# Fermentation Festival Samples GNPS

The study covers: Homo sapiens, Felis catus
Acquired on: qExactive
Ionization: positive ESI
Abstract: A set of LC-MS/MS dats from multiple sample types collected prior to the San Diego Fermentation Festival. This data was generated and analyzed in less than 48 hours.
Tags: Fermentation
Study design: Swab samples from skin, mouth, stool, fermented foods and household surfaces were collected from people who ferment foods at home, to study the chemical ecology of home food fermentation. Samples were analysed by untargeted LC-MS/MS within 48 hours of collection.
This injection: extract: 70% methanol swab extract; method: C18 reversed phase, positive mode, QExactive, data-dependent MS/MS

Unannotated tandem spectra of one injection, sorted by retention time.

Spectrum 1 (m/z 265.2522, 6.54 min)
- Main peaks (20-100%): 265.2521; 121.1012; 135.1167; 247.2416; 109.1014; 149.1323; 107.0858; 111.1170
- Other peaks (0-20%): 123.1167; 151.1481; 111.0807; 163.1475; 165.1633; 137.1324; 177.1639; 139.1113; 125.0961; 191.1795; 125.1325; 205.1952; 113.0961; 153.1272

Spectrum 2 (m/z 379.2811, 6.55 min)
- Main peaks (20-100%): 379.2816; 315.1614; 333.1729; 295.1333
- Other peaks (0-20%): 313.1452; 151.0959; 293.1178; 152.1003; 157.1008; 139.0744; 220.1024; 338.1862; 168.9075

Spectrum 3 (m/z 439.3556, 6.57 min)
- Main peaks (20-100%): 421.3462; 121.0649; 439.3593; 165.0913; 121.1010; 109.1014
- Other peaks (0-20%): 133.0857; 161.1322; 135.1171; 107.0858; 147.1169; 149.1322; 133.1009; 165.1272; 187.1481; 403.3237; 189.1634; 119.0857; 159.1167; 123.1171; 175.1477; 163.1481; 145.1011; 173.1321; 375.3243; 105.0702; 215.1433; 409.3055

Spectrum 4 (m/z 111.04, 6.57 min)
- Main peaks (20-100%): 102.9563

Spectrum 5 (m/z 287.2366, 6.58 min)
- Main peaks (20-100%): 287.2363; 269.2257; 105.0701; 131.0854; 117.0700; 157.1010
- Other peaks (0-20%): 161.0959; 243.2102; 203.1792; 171.1167; 145.1010; 213.1632; 185.1323; 175.1116; 199.1477; 129.0698; 133.1010; 147.1167; 215.1788; 173.1319; 187.1483; 119.0857; 189.1636; 175.1480; 143.0854; 227.1792; 159.1163; 241.1936

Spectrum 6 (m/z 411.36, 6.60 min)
- Main peaks (20-100%): 109.1014; 411.3630; 203.1789; 393.3512; 175.1480; 189.1634; 161.1324; 135.1167; 149.1322; 133.1011; 121.1014; 191.1794; 177.1635; 107.0856; 119.0855; 123.1170; 147.1163; 159.1166; 163.1478; 217.1947; 327.0778; 201.1634; 257.2255; 187.1476; 105.0699; 215.1793
- Other peaks (0-20%): 355.1942; 369.1252

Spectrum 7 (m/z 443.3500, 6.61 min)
- Main peaks (20-100%): 407.3304; 425.3392; 285.1848; 109.1014; 133.1011; 121.1014; 107.0857; 135.1167; 149.1324; 173.0958; 191.1067; 145.1010; 119.0856; 173.1322; 147.1166; 271.1693; 161.1326; 123.1170; 175.1114
- Other peaks (0-20%): 317.2466; 287.2007; 105.0701; 189.1634; 267.1747; 295.2271; 159.1164; 225.1264; 163.1478

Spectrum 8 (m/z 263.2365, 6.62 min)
- Main peaks (20-100%): 263.2365; 245.2259; 109.1014; 133.1011; 123.1169; 147.1166; 121.1012; 161.1322; 135.1167; 175.1479; 149.1324; 119.0856
- Other peaks (0-20%): 163.1477; 107.0857; 165.1635; 189.1637; 105.0701; 137.1324; 179.1791; 151.1480; 177.1635; 219.2099; 203.1792; 111.0806; 113.0963; 217.1945; 137.0960; 191.1794

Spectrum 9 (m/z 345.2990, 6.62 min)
- Main peaks (20-100%): 109.1014; 327.2889; 123.1169; 111.1170
- Other peaks (0-20%): 137.1323; 235.2419; 271.2627; 322.2280; 151.1483; 165.1636; 241.2720; 125.1324; 179.1791

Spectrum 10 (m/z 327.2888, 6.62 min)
- Main peaks (20-100%): 327.2888; 109.1014; 123.1168
- Other peaks (0-20%): 111.1168; 271.2624; 137.1320; 121.1012; 119.0857; 147.1169; 107.0857; 151.1482; 161.1321; 266.2578; 127.1120; 151.1127; 273.2568; 133.1010; 135.1163; 169.1580; 165.1633; 175.1475; 139.1111; 299.1884; 177.1636; 105.0698; 125.1319; 234.9586; 145.8875

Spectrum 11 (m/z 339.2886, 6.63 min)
- Main peaks (20-100%): 339.2889; 121.1012; 109.1013; 135.1168; 265.2521; 149.1323; 191.0007; 247.2417; 107.0858; 123.1169; 111.1169
- Other peaks (0-20%): 163.1481; 111.0807; 176.9849; 227.0370; 187.0061; 137.1322; 151.1481; 125.0961; 205.0168; 177.1633; 165.1640; 201.0216; 139.1119; 191.1798; 172.9898; 241.0526; 169.0316

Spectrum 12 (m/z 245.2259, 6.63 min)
- Main peaks (20-100%): 245.2260; 161.1323; 133.1011; 147.1166; 175.1479; 119.0856; 149.1323; 121.1013
- Other peaks (0-20%): 163.1478; 189.1634; 135.1167; 105.0701; 109.1015; 107.0858; 123.1169; 203.1796; 137.1323; 217.1948; 151.1480; 177.1639; 131.0856; 165.1640; 187.1475

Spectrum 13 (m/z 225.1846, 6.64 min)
- Main peaks (20-100%): 189.1635; 109.1014; 133.1008; 207.1738; 147.1165; 123.1169; 119.0855; 165.1631; 107.0859; 163.1478
- Other peaks (0-20%): 151.1115; 137.0958; 111.1168; 161.1321; 149.1322; 135.1168; 121.1011; 105.0338; 111.0802; 123.0808; 105.0700; 165.1273; 125.0963; 115.0757; 155.1077; 127.0752; 140.0888; 178.9566

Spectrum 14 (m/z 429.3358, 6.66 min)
- Main peaks (20-100%): 289.2158; 109.1014; 135.1171; 411.3250; 121.1012; 107.0855; 393.3550; 411.3630; 133.1009; 120.0809; 161.1321; 159.1165; 147.1164; 157.1009; 181.1223; 149.1325; 185.1317
- Other peaks (0-20%): 189.1636; 119.0855; 123.1171; 173.1324; 111.1167; 253.1950; 166.0860; 187.1474; 201.1634; 199.1482; 163.1481

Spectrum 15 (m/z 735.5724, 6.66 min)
- Main peaks (20-100%): 379.2812; 184.0729
- Other peaks (0-20%): 368.0884; 262.9915

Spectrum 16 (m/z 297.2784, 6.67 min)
- Main peaks (20-100%): 135.1167; 121.1012; 247.2415; 149.1323; 109.1013; 107.0857; 111.1169; 163.1478; 265.2520; 123.1167; 177.1636; 111.0807; 125.0961; 139.1115
- Other peaks (0-20%): 191.1792; 153.1273; 137.1323; 125.1324; 167.1427; 205.1951; 151.1480; 165.1638; 181.1584; 183.1376; 129.0911; 256.2625; 195.1739; 209.1897

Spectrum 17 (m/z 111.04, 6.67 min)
- Main peaks (20-100%): 102.9566; 106.0151; 108.1222

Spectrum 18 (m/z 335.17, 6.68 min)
- Main peaks (20-100%): 335.1662; 333.1506; 331.1350
- Other peaks (0-20%): 255.0668; 237.0567; 283.1122; 329.1192; 241.0519; 285.1293; 243.0674; 265.0890; 279.1041; 281.0999

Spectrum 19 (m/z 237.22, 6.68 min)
- Main peaks (20-100%): 219.2104; 237.2209; 135.1166; 121.1012; 149.1323; 109.1015; 123.1170; 107.0857; 163.1477
- Other peaks (0-20%): 137.1322; 111.1170; 111.0805; 177.1636; 139.1114; 125.0963; 151.1481; 113.0963; 153.1271; 191.1786; 125.1321; 127.1118; 101.0967; 167.1436; 185.1087; 139.1484

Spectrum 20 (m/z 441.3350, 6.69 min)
- Main peaks (20-100%): 423.3242; 441.3328; 341.2835; 340.2754
- Other peaks (0-20%): 121.1013; 109.1014; 137.1321; 133.1010; 405.3066; 135.1166; 149.1320; 203.1790; 107.0856; 161.1319; 123.1167; 189.1629; 285.1836; 175.1476; 147.1165; 119.0853; 217.1945; 191.1787; 201.1626; 173.1320; 323.2723; 177.1636; 327.2671; 367.2630

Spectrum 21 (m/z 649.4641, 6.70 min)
- Main peaks (20-100%): 221.1147; 649.4691; 369.2094; 195.0986; 351.2121; 251.1250; 281.1355; 209.1151; 207.0985
- Other peaks (0-20%): 319.2242; 234.1213; 631.4494; 335.2168; 321.2411; 191.1391; 165.0881; 337.7872; 312.1123

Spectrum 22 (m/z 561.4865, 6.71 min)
- Main peaks (20-100%): 561.4846; 109.1015; 543.4782; 123.1169; 405.3706; 307.2630; 391.3561; 293.2469; 279.2323; 135.1169; 121.1012; 321.2787; 137.1322; 411.3606
- Other peaks (0-20%): 107.0858; 151.1479; 173.1325; 419.3880; 525.4641; 165.1627; 209.1534; 223.1695; 477.3936; 179.1797; 119.0855; 335.2937; 147.1164; 163.1487

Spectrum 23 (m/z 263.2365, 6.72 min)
- Main peaks (20-100%): 263.2365; 245.2260; 109.1014; 123.1169; 133.1011; 147.1165; 121.1012; 175.1480; 135.1167; 149.1324; 161.1322
- Other peaks (0-20%): 163.1479; 119.0857; 107.0858; 165.1636; 105.0701; 189.1636; 137.1323; 179.1790; 151.1481; 203.1780; 219.2108; 177.1633; 111.0808; 217.1947; 137.0956; 127.1116; 113.0961

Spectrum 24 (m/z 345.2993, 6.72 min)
- Main peaks (20-100%): 109.1014; 327.2888; 123.1169; 111.1169
- Other peaks (0-20%): 137.1325; 271.2623; 235.2411; 253.2523; 151.1481; 103.0756; 179.1789; 322.2295; 165.1634; 101.0603

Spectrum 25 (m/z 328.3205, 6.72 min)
- Main peaks (20-100%): 311.2936; 310.3099
- Other peaks (0-20%): 109.1012; 328.3252; 123.1167; 184.0731; 111.1169

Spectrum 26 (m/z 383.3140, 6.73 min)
- Main peaks (20-100%): 291.2672; 109.1014; 121.1012; 365.3078; 273.2567; 123.1169; 133.1010; 135.1169; 161.1322; 147.1166; 149.1324; 175.1479; 107.0858; 137.1321; 111.1170; 177.1636
- Other peaks (0-20%): 119.0857; 163.1482; 189.1632; 105.0701; 191.1786; 203.1790; 151.1479; 145.1014; 159.1169; 165.1638; 201.1645; 137.0960

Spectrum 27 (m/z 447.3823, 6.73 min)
- Main peaks (20-100%): 393.3507; 411.3630; 159.1168; 109.1014; 157.1012; 135.1164; 123.1167; 173.1324; 119.0856; 147.1164; 111.1171; 107.0858; 185.1323; 253.1942
- Other peaks (0-20%): 169.0857; 403.3193; 133.1010; 121.1011; 175.1112; 321.2402; 149.1322; 161.1326; 145.1005; 189.1275; 271.2049; 187.1482; 225.1643; 105.0702

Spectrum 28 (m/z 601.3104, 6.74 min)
- Main peaks (20-100%): 315.0961; 601.3105; 499.2422; 259.0337; 527.2371
- Other peaks (0-20%): 179.0675; 471.1743; 545.2477; 443.1796; 501.2577; 177.0284; 425.1691; 213.0283; 369.1060; 427.1853; 445.1947; 287.1011; 397.1011; 215.0438; 241.0229; 453.1646; 397.1738; 399.1901; 415.1123; 371.1233

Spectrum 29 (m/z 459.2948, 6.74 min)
- Main peaks (20-100%): 199.0235; 127.0390
- Other peaks (0-20%): 217.0340; 171.0285; 153.0181

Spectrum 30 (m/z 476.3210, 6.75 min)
- Main peaks (20-100%): 199.0234; 217.0340
- Other peaks (0-20%): 127.0390; 171.0284; 153.0179; 273.0968

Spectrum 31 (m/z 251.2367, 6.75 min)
- Main peaks (20-100%): 251.2365; 233.2259; 121.1013; 135.1167; 149.1324; 109.1014; 163.1478; 111.1171; 123.1170; 107.0861; 137.1320
- Other peaks (0-20%): 177.1635; 111.0805; 191.1790; 151.1483; 125.0962; 139.1118; 153.1267; 167.1432; 233.1899; 207.1740; 152.0471; 113.9638; 113.0966; 115.1121; 145.0998; 119.0849

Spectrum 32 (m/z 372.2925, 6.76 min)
- Main peaks (20-100%): 372.2925; 268.2994; 326.2869; 109.1014
- Other peaks (0-20%): 283.2449; 355.2662; 101.0422; 123.1169; 111.1169; 309.2608; 145.0314; 116.0529; 137.1321; 349.1841; 105.0007

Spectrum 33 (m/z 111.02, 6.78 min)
- Main peaks (20-100%): 102.9566

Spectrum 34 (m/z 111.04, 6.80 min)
- Main peaks (20-100%): 102.9565; 106.0155

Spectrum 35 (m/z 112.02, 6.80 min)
- Main peaks (20-100%): 100.9571

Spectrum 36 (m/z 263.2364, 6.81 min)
- Main peaks (20-100%): 245.2257; 263.2365; 109.1012; 147.1165; 161.1323; 121.1013; 119.0855; 133.1011; 135.1167; 123.1170; 163.1484
- Other peaks (0-20%): 149.1324; 105.0702; 175.1480; 107.0856; 179.1788; 189.1629; 137.0964; 111.0804; 137.1334; 203.1802; 219.2104; 177.1637; 217.1930; 202.2116; 164.8569; 153.1748

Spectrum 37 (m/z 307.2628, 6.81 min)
- Main peaks (20-100%): 109.1014; 123.1169; 307.2632; 173.1323; 121.1012; 135.1166
- Other peaks (0-20%): 107.0858; 137.1324; 151.1479; 149.1323; 187.1478; 165.1635; 131.0857; 159.1166; 133.1011; 145.1011; 209.1529; 223.1688; 289.2519; 163.1478; 119.0856; 147.1165; 195.1377; 177.1273; 271.2411; 163.1117; 191.1429; 123.0805

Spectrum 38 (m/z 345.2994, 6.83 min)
- Main peaks (20-100%): 109.1015; 327.2898; 123.1167
- Other peaks (0-20%): 137.1324; 271.2625; 111.1170; 263.1436; 219.0548

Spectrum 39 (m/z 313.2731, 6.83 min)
- Main peaks (20-100%): 141.1272; 123.1169; 109.1014; 245.2258; 111.1170; 133.1010; 107.0858; 253.2519
- Other peaks (0-20%): 161.1324; 121.1014; 263.2360; 147.1165; 119.0857; 135.1166; 149.1324; 175.1478; 235.2417; 163.1481; 137.1327; 151.1117; 125.1325; 165.1272; 179.1792; 151.1480; 299.2575; 179.1425; 169.1589; 189.1632

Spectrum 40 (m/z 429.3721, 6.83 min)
- Main peaks (20-100%): 411.3623; 393.3512; 429.3739; 159.1167; 109.1014; 253.1945; 175.1114; 295.2415
- Other peaks (0-20%): 147.1166; 135.1166; 121.1013; 107.0858; 123.1169; 271.2063; 173.1324; 133.1009; 149.1324; 313.2527; 161.1323; 145.1008; 281.2256; 157.1010; 239.1791; 285.2216; 299.2378; 309.2567; 187.1477; 201.1634

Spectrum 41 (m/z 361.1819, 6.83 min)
- Main peaks (20-100%): 361.1818; 359.1659
- Other peaks (0-20%): 357.1510; 265.0872; 241.0514; 227.0359; 311.1450; 309.1297; 283.0988; 251.0724; 163.0752; 215.0515; 263.0717; 164.0780; 355.1359; 129.0180; 264.0801; 229.0520; 149.0040; 233.7368; 201.0364; 165.9713; 139.8448; 123.1167

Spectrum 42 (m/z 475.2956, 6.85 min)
- Main peaks (20-100%): 307.1088; 363.1714; 251.0462

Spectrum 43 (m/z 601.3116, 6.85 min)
- Main peaks (20-100%): 315.0957; 601.3091; 499.2401; 259.0344; 527.2377; 545.2468; 471.1733
- Other peaks (0-20%): 179.0676; 443.1815; 345.2094; 501.2562; 226.7852; 355.1970; 144.8705; 548.5633; 401.1121; 229.1582; 190.9046; 225.0317

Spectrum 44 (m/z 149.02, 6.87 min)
- Main peaks (20-100%): 149.0232; 105.0337
- Other peaks (0-20%): 121.0284; 131.0492; 121.1010

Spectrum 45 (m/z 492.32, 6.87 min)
- Main peaks (20-100%): 363.1713; 307.1086
- Other peaks (0-20%): 419.2333; 251.0464; 451.3174

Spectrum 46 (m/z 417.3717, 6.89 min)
- Main peaks (20-100%): 399.3636; 159.1166; 381.3517; 161.1322; 135.1168; 109.1014; 213.1631; 123.1167; 133.1010
- Other peaks (0-20%): 353.3197; 145.1011; 173.1323; 241.1950; 105.0703; 121.1013; 255.2101; 149.1324; 187.1473; 107.0857; 147.1169; 381.3115; 111.1171; 201.1641; 137.1322; 119.0857; 215.1798; 177.1273; 131.0851

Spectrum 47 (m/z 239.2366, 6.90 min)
- Main peaks (20-100%): 109.1014; 123.1169
- Other peaks (0-20%): 105.0339; 163.0751; 111.1169; 137.1326; 142.0674; 151.8504

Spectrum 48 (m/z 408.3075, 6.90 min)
- Main peaks (20-100%): 250.1771; 266.1721; 150.0886; 164.1044; 206.1507; 178.1201
- Other peaks (0-20%): 136.0731; 108.0422; 192.1352; 248.1614; 122.0578; 221.1751; 408.3040; 137.0810; 179.1279; 151.0966; 206.1153

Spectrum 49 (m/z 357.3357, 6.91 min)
- Main peaks (20-100%): 135.1167; 149.1323; 121.1013; 109.1014; 163.1479; 107.0857; 125.0960; 139.1115; 153.1271; 111.1170; 177.1636; 303.3043; 123.1169; 111.0806; 191.1790; 167.1427; 205.1945
- Other peaks (0-20%): 137.1323; 219.2102; 181.1585; 247.2419; 321.3152; 233.2263; 101.0600; 151.1476; 195.1731; 129.0910; 115.0754

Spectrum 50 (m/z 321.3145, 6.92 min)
- Main peaks (20-100%): 321.3146; 109.1014; 303.3040; 111.1170; 135.1167; 121.1012; 123.1168; 149.1325; 163.1480; 107.0858
- Other peaks (0-20%): 137.1324; 177.1640; 125.1326; 191.1795; 205.1945; 219.2108; 151.1479; 233.2262; 165.1635; 247.2411; 111.0804; 179.1787; 303.2690; 113.0963; 153.1272; 141.1272; 207.2099; 125.0959

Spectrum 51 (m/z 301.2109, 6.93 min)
- Main peaks (20-100%): 301.2113
- Other peaks (0-20%): 283.2817; 109.1018; 251.1343
